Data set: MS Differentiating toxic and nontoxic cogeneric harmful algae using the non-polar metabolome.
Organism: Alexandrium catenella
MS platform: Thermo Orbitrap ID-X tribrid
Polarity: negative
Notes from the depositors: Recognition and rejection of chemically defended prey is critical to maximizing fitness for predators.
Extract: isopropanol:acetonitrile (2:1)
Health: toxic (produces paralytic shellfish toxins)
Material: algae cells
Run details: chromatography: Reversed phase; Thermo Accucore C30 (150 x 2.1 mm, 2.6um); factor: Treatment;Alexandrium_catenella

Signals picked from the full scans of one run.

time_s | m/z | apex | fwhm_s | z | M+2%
268 | 967.415 | 9.4e4 | 2 | 1 | -
268 | 768.535 | 8.3e4 | 6 | - | -
269 | 837.529 | 4.3e5 | 3 | 1 | 31
269 | 170.833 | 2.0e5 | 3 | - | -
269 | 529.281 | 1.7e5 | 3 | - | -
269 | 1548.076 | 1.6e5 | 3 | 1 | 61
269 | 168.836 | 1.5e5 | 3 | - | -
269 | 172.830 | 1.1e5 | 4 | - | -
269 | 1193.668 | 1.1e5 | 5 | 1 | -
269 | 483.009 | 1.1e5 | 60 | - | -
269 | 977.497 | 9.7e4 | 3 | - | -
269 | 463.023 | 9.2e4 | 24 | - | -
269 | 1007.612 | 9.0e4 | 11 | - | -
270 | 769.547 | 5.5e5 | 6 | 1 | 15
270 | 902.567 | 4.0e5 | 5 | 1 | 14
270 | 1080.634 | 3.7e5 | 4 | 1 | 29
270 | 863.545 | 3.6e5 | 3 | 1 | 30
270 | 439.252 | 3.6e5 | 3 | - | -
270 | 485.274 | 3.1e5 | 2 | - | -
270 | 602.456 | 3.0e5 | 3 | 1 | -
270 | 788.508 | 1.4e5 | 3 | - | -
270 | 787.504 | 1.3e5 | 3 | - | -
270 | 843.561 | 1.1e5 | 2 | - | -
270 | 1231.716 | 9.4e4 | 3 | - | -
270 | 831.493 | 8.3e4 | 3 | - | -
270 | 991.634 | 4.8e5 | 3 | 1 | -
270 | 819.530 | 3.8e5 | 3 | 1 | -
270 | 666.404 | 3.4e5 | 3 | - | -
270 | 965.619 | 3.0e5 | 4 | 1 | -
270 | 549.359 | 1.8e5 | 3 | - | -
270 | 941.561 | 1.7e5 | 4 | 1 | -
270 | 1001.550 | 1.7e5 | 2 | - | -
270 | 1117.682 | 1.4e5 | 4 | 1 | -
270 | 479.352 | 1.4e5 | 3 | - | -
270 | 522.363 | 1.3e5 | 4 | - | -
270 | 963.549 | 1.2e5 | 3 | 1 | -
270 | 975.447 | 1.1e5 | 3 | - | -
270 | 1077.671 | 1.1e5 | 8 | 1 | -
270 | 744.519 | 1.0e5 | 3 | - | -
270 | 481.013 | 9.9e4 | 3 | - | -
270 | 595.021 | 9.2e4 | 8 | - | -
270 | 1571.062 | 8.8e4 | 3 | - | -
270 | 960.629 | 8.8e4 | 11 | - | -
271 | 771.451 | 4.4e5 | 3 | 1 | -
271 | 523.360 | 3.3e5 | 4 | 1 | -
271 | 1017.650 | 3.0e5 | 4 | - | -
271 | 917.618 | 2.4e5 | 3 | 1 | -
271 | 505.352 | 2.4e5 | 3 | - | -
271 | 967.635 | 2.3e5 | 4 | 1 | -
271 | 1001.640 | 2.2e5 | 4 | 1 | -
271 | 731.558 | 2.0e5 | 3 | - | -
271 | 937.587 | 1.8e5 | 3 | 1 | -
271 | 674.463 | 1.7e5 | 2 | - | -
271 | 621.429 | 1.5e5 | 3 | - | -
271 | 701.547 | 1.3e5 | 9 | - | -
271 | 331.002 | 1.0e5 | 9 | - | -
271 | 156.981 | 1.0e5 | 7 | - | -
271 | 1341.021 | 9.8e4 | 3 | 1 | -
271 | 368.999 | 8.6e4 | 13 | - | -
271 | 615.044 | 8.5e4 | 14 | - | -
271 | 1155.987 | 3.7e5 | 4 | 1 | 42
271 | 963.603 | 3.0e5 | 3 | 1 | -
271 | 739.516 | 2.4e5 | 3 | 1 | -
271 | 159.975 | 2.4e5 | 4 | - | -
271 | 737.498 | 1.5e5 | 6 | 1 | -
271 | 977.637 | 1.4e5 | 9 | 1 | -
271 | 1393.997 | 1.1e5 | 2 | - | -
271 | 408.991 | 8.4e4 | 8 | - | -
272 | 631.458 | 2.6e5 | 4 | 1 | -
272 | 811.464 | 1.2e5 | 6 | - | -
272 | 998.522 | 1.2e5 | 7 | 1 | -
272 | 1152.940 | 1.0e5 | 3 | - | -
272 | 765.483 | 9.0e4 | 4 | - | -
272 | 293.176 | 4.2e5 | 7 | 1 | -
272 | 844.594 | 2.5e5 | 3 | - | -
272 | 862.597 | 1.8e5 | 6 | 1 | 45
272 | 1008.601 | 1.5e5 | 4 | 1 | 62
272 | 590.446 | 1.1e5 | 6 | - | -
272 | 351.008 | 1.0e5 | 20 | - | -
272 | 324.254 | 1.0e5 | 5 | - | -
272 | 933.611 | 9.5e4 | 15 | - | -
272 | 774.574 | 9.0e4 | 3 | - | -
272 | 1700.256 | 8.7e4 | 2 | 1 | -
273 | 1178.955 | 4.7e5 | 4 | 1 | 39
273 | 1297.943 | 3.3e5 | 4 | 1 | 44
273 | 875.553 | 2.1e5 | 4 | - | -
273 | 846.549 | 1.9e5 | 6 | - | -
273 | 1485.102 | 1.5e5 | 4 | 1 | -
273 | 1271.927 | 1.3e5 | 3 | 1 | -
273 | 383.353 | 1.3e5 | 9 | - | -
273 | 634.466 | 1.3e5 | 5 | - | -
273 | 1104.793 | 9.2e4 | 4 | 1 | -
273 | 1009.591 | 8.9e4 | 7 | - | -
273 | 833.522 | 8.5e4 | 5 | - | -
273 | 674.468 | 1.8e5 | 4 | - | -
273 | 815.514 | 1.7e5 | 4 | 1 | -
273 | 795.563 | 1.6e5 | 4 | - | -
273 | 840.582 | 1.5e5 | 5 | - | -
273 | 959.626 | 1.3e5 | 13 | - | -
273 | 1027.655 | 1.0e5 | 7 | 1 | -
